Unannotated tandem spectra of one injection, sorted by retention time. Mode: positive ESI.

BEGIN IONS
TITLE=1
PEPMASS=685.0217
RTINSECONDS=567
115.111 19
117.089 8
159.135 6
173.153 36
174.156 11
175.134 9
231.194 27
233.175 13
243.175 6
269.718 13
270.217 7
289.234 12
298.741 14
301.213 8
327.761 15
356.778 10
683.495 6
685.016 100
END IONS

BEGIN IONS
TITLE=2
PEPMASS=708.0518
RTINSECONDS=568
117.090 10
173.150 12
174.155 5
227.200 6
282.241 5
283.262 5
365.135 21
699.534 6
703.988 7
704.495 18
704.616 5
704.922 5
704.998 16
705.496 10
706.005 14
706.301 5
706.471 35
708.049 100
END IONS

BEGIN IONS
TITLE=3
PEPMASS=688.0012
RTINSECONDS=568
115.111 28
117.090 21
173.152 59
231.195 55
233.174 25
243.174 12
269.720 28
270.220 13
272.198 20
289.238 14
291.217 12
298.739 16
327.760 17
385.803 12
685.017 100
685.519 85
686.020 57
687.996 35
END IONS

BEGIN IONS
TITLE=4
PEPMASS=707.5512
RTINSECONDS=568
115.112 6
117.092 6
173.150 13
227.198 2
231.192 4
365.132 14
366.136 5
464.383 2
492.367 2
699.539 4
703.466 2
703.992 10
704.500 16
704.990 17
705.502 8
705.646 3
705.997 3
707.546 100
END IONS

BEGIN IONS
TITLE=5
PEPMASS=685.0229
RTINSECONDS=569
115.111 23
117.090 25
173.153 61
175.132 10
231.194 54
233.172 34
241.199 9
243.177 9
269.718 18
270.221 12
289.235 12
291.216 10
298.740 17
299.242 12
327.760 20
356.782 12
405.318 10
685.017 100
END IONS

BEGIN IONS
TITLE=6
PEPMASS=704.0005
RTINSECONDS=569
115.111 8
117.090 12
173.154 9
253.218 7
281.246 5
309.275 4
365.135 21
443.267 4
695.481 6
695.980 6
699.035 6
699.489 10
699.988 34
700.492 16
700.988 10
701.039 8
701.510 4
703.997 100
END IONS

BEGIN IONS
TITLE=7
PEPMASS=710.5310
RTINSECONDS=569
115.111 6
173.154 5
365.136 11
685.013 4
706.970 11
707.471 9
707.547 98
707.979 7
708.048 100
708.479 7
708.548 57
710.527 38
END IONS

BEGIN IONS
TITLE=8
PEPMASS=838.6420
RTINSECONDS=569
115.073 13
115.112 14
117.091 16
134.088 7
146.093 7
173.154 35
175.134 14
214.158 7
231.194 20
233.174 12
545.364 13
736.519 8
819.581 7
834.549 7
835.713 8
836.553 9
836.595 18
838.636 100
END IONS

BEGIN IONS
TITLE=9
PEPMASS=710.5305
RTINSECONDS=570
115.110 5
365.134 5
706.472 4
706.971 11
707.474 10
707.548 100
707.971 6
708.051 81
708.551 41
710.531 25
END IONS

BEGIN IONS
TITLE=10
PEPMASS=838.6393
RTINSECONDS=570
115.111 15
117.092 19
157.122 6
173.152 17
174.153 8
175.132 7
185.135 6
231.196 12
233.175 11
234.165 8
292.232 6
405.322 7
445.300 5
698.483 9
698.995 7
699.477 6
830.104 5
838.634 100
END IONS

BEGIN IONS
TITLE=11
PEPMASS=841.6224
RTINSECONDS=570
115.111 21
117.090 10
136.115 7
173.153 20
175.134 16
231.194 9
233.176 9
387.270 7
698.477 9
748.965 7
837.641 7
838.523 15
838.637 100
838.855 8
839.045 8
839.137 86
839.638 58
841.613 77
END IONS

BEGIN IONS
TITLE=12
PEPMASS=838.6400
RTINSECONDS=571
101.094 4
115.111 19
117.092 14
157.124 8
173.152 17
185.138 4
231.193 9
233.173 10
285.098 4
369.263 5
698.468 6
698.986 5
699.491 5
733.506 4
798.027 5
836.569 5
836.668 5
838.634 100
END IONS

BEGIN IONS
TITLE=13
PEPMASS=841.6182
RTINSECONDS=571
115.111 16
116.116 7
117.091 10
173.153 15
175.135 18
231.191 8
233.173 11
619.434 7
698.484 11
830.131 5
831.130 6
837.538 5
838.109 6
838.296 6
838.636 100
839.138 74
839.639 62
841.615 76
END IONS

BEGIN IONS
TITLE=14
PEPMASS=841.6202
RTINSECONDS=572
115.112 5
117.089 5
173.152 8
175.130 6
231.194 6
838.636 81
839.135 100
839.641 57
841.614 62
END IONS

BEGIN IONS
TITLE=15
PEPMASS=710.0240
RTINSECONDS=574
173.151 8
365.133 9
366.134 4
699.533 7
706.474 11
706.972 17
707.477 9
707.547 100
708.046 80
710.022 32
END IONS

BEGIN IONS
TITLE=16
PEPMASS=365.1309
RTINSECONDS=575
130.998 3
132.983 3
203.145 3
243.099 4
365.134 100
END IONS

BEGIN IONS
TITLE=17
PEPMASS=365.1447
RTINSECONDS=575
115.973 90
117.089 100
243.098 86
303.129 90
END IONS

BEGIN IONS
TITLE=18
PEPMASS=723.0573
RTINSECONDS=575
115.110 19
117.090 20
157.126 13
175.130 17
262.247 9
351.735 10
371.235 13
405.249 9
506.371 9
685.447 12
706.490 12
716.501 15
720.506 13
720.540 22
720.623 11
721.311 21
721.543 17
723.052 100
END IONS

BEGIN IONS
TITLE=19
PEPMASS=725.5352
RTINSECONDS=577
115.110 15
117.090 8
173.153 5
231.193 6
371.237 5
445.300 5
563.375 5
714.538 5
715.042 7
722.193 9
722.548 94
722.863 6
723.054 100
723.331 5
723.471 5
723.557 42
723.830 6
725.531 53
END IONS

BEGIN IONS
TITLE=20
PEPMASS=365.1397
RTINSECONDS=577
141.114 3
164.076 4
243.110 3
337.256 4
365.135 100
END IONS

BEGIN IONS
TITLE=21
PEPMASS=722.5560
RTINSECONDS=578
115.110 15
117.090 10
173.152 13
175.134 3
231.192 5
233.175 4
283.261 2
298.735 4
311.222 2
331.207 2
350.264 2
387.268 2
714.046 6
714.541 3
715.201 3
720.540 4
720.870 3
722.552 100
END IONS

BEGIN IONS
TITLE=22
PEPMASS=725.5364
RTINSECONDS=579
115.110 5
117.090 11
173.153 10
231.195 5
233.174 5
714.536 6
722.551 97
723.053 100
723.554 54
725.530 72
END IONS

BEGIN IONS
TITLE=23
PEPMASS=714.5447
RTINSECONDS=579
101.081 13
115.111 30
117.091 14
173.152 68
174.150 13
231.192 24
233.169 30
243.181 14
269.722 37
272.190 23
278.718 14
281.239 17
327.756 28
356.778 27
711.535 20
711.765 14
712.523 15
714.542 100
END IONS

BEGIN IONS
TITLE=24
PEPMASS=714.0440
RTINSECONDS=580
117.087 10
173.152 60
231.195 32
233.175 18
241.202 13
269.721 12
270.711 11
289.235 18
298.738 24
301.224 12
327.760 17
336.764 13
356.785 15
357.294 11
405.320 10
444.344 12
710.531 10
714.037 100
END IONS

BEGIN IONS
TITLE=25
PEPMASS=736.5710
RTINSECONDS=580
108.084 15
115.076 17
115.112 14
117.090 22
118.095 13
175.130 16
210.162 10
233.178 10
505.331 11
733.011 59
733.518 50
734.017 27
734.214 14
734.367 14
734.520 14
734.766 12
735.029 15
736.568 100
END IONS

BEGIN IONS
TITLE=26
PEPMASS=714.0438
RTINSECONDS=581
115.111 28
117.090 14
173.152 28
175.128 6
231.194 23
233.173 12
241.195 12
269.716 10
289.235 12
290.237 7
298.737 26
327.756 14
347.284 11
356.779 10
360.858 6
444.343 7
497.285 7
714.035 100
END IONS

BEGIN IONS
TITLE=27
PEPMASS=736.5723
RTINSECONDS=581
115.111 6
117.090 9
173.113 4
173.154 5
253.212 4
269.255 4
437.954 4
473.852 4
483.343 4
707.940 4
732.634 4
733.013 20
733.519 28
734.023 9
734.265 7
734.530 7
735.016 7
736.568 100
END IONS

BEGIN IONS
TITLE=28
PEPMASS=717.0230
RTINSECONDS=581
115.111 23
117.090 19
173.152 46
231.193 23
233.174 19
269.718 19
289.235 9
298.741 13
299.243 10
301.214 9
327.758 12
328.260 11
347.276 13
503.354 10
714.038 100
714.539 86
715.044 49
717.017 23
END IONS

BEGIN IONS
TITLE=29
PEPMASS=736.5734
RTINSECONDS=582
115.112 4
117.089 9
173.154 11
175.129 6
233.171 5
407.291 3
483.353 4
729.060 4
733.016 13
733.518 24
734.016 18
734.210 4
734.454 5
734.520 12
734.887 8
734.992 4
735.034 8
736.568 100
END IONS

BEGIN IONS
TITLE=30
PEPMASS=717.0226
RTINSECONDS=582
115.111 28
117.089 35
173.153 65
174.154 9
175.130 11
231.193 29
233.174 20
243.173 10
269.719 12
289.236 22
298.739 31
301.215 14
327.758 17
422.348 11
714.037 81
714.538 100
715.040 34
717.018 35
END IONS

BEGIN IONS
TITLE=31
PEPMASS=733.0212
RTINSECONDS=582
115.110 12
117.089 8
173.155 32
174.159 8
231.196 5
281.252 6
309.206 5
310.242 5
329.173 9
405.317 7
608.755 5
728.512 9
729.011 47
729.509 25
730.022 10
730.527 18
731.516 6
733.018 100
END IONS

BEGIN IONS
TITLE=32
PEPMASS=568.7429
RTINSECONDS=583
173.154 26
214.154 17
243.175 22
269.720 25
301.720 15
559.429 15
559.767 14
561.078 33
561.411 29
561.741 23
562.080 14
562.728 16
563.061 14
565.770 20
566.095 16
566.752 56
567.090 60
568.738 100
END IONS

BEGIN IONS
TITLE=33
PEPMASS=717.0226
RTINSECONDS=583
115.111 29
117.090 14
173.153 68
175.132 13
231.194 32
233.174 15
269.718 19
270.220 16
289.236 17
298.739 30
299.240 11
327.760 17
330.241 10
347.276 12
714.039 100
714.541 92
715.043 49
717.021 31
END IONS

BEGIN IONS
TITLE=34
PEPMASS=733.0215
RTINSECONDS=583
115.112 7
117.090 9
173.154 17
175.133 5
227.202 6
289.234 8
347.280 7
448.300 5
718.176 6
728.104 5
728.499 6
728.554 7
729.011 42
729.513 28
730.012 10
730.542 6
731.520 7
733.019 100
END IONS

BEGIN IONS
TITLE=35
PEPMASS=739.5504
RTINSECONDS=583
117.090 11
173.152 7
175.132 7
349.254 4
447.283 5
505.332 5
734.205 6
734.558 5
735.215 4
735.492 6
735.997 7
736.194 7
736.495 13
736.567 100
737.070 79
737.504 11
737.569 32
739.546 38
END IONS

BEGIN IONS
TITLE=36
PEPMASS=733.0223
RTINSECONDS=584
115.111 13
117.090 12
173.154 13
175.133 4
233.177 4
269.256 5
347.281 6
724.502 8
728.058 11
728.514 12
729.013 38
729.509 22
730.014 21
730.523 6
730.865 5
731.035 4
731.499 4
733.015 100
END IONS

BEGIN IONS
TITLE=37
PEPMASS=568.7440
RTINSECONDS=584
173.152 22
214.154 45
233.171 20
243.176 14
272.197 24
298.737 18
323.243 16
327.758 13
559.768 14
560.080 13
561.076 41
561.409 44
561.749 32
563.065 27
563.394 19
566.755 31
567.087 100
568.741 50
END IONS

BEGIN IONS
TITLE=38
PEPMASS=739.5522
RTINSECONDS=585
108.086 4
115.110 5
117.090 7
157.120 5
173.151 6
175.132 7
233.174 7
447.298 5
735.488 5
735.995 11
736.496 10
736.568 100
736.997 5
737.069 90
737.498 4
737.569 45
739.546 40
END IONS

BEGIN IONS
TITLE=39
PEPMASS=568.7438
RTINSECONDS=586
115.112 16
173.152 28
270.217 15
299.239 16
347.270 16
447.311 15
485.344 15
559.749 19
560.098 17
561.077 36
561.406 42
561.750 39
562.077 20
563.062 20
563.396 15
566.754 100
567.085 35
568.737 68
END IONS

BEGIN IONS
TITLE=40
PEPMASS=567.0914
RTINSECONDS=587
115.111 17
173.152 28
233.173 32
243.174 31
270.220 16
272.196 21
327.762 20
330.739 19
342.923 16
381.276 15
559.422 24
559.758 22
561.074 48
561.407 52
561.749 36
563.062 40
563.399 22
567.083 100
END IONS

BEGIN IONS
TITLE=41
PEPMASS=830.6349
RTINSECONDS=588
115.111 37
117.089 37
173.153 64
174.158 12
231.196 28
232.202 12
233.175 26
250.203 12
289.229 9
298.733 9
299.240 14
327.759 19
347.277 12
356.782 11
357.278 11
385.799 11
727.996 11
830.624 100
END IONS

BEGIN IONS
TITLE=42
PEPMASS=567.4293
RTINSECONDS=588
115.109 43
117.089 44
173.152 53
214.153 67
233.171 32
243.177 45
266.848 32
269.720 40
272.195 39
301.218 36
330.237 34
559.758 48
561.076 100
561.410 54
561.751 53
562.074 44
563.394 38
565.440 32
END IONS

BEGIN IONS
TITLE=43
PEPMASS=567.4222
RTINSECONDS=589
117.091 40
173.153 33
174.155 26
214.153 31
243.178 63
255.228 23
269.719 29
272.197 37
301.216 26
405.317 25
559.425 26
559.755 39
561.077 100
561.414 53
562.076 29
563.060 29
565.430 38
567.419 48
END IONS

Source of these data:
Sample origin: Homo sapiens
MS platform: maXis
This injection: material: skin swab
Data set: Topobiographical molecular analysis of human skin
